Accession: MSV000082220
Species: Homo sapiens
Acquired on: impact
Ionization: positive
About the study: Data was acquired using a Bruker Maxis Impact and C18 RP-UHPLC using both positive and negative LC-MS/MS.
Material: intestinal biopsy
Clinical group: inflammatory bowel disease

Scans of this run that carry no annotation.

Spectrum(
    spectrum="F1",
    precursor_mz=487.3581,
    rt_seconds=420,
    mz_array=np.array([150.9471, 168.9577, 186.9654, 204.9797, 242.9932, 487.3580]),
    intensity_array=np.array([55, 79, 116, 66, 44, 1000])
)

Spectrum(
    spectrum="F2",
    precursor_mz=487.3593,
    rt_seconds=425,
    mz_array=np.array([186.9691, 204.9763, 487.3584]),
    intensity_array=np.array([93, 121, 1000])
)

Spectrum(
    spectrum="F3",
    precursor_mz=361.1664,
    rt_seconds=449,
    mz_array=np.array([116.9831, 131.0000, 132.9939, 140.9837, 142.9755, 143.0000, 149.0081, 152.9619, 153.9904, 154.9635, 157.0154, 159.0055, 165.0014, 167.0006, 169.0155, 178.9783, 183.0305, 185.0079, 189.0050, 191.0013, 201.0139, 203.0148, 223.0257, 319.1923, 337.2032, 338.2088, 355.2159, 359.1727]),
    intensity_array=np.array([102, 160, 120, 246, 124, 104, 126, 104, 121, 97, 256, 152, 100, 202, 133, 280, 118, 176, 302, 100, 131, 149, 124, 215, 1000, 141, 120, 119])
)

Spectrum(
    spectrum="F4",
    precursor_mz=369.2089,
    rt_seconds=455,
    mz_array=np.array([217.0744, 229.0703, 251.0920, 369.2089]),
    intensity_array=np.array([55, 42, 82, 1000])
)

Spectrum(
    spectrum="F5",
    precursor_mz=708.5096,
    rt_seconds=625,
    mz_array=np.array([439.2008, 440.2017, 495.2646, 496.2685, 497.2717, 551.3275, 552.3282, 553.3378, 607.3890, 608.3927, 609.3921, 663.4507, 664.4529, 665.4484]),
    intensity_array=np.array([153, 35, 689, 321, 47, 922, 369, 58, 1000, 377, 74, 730, 329, 104])
)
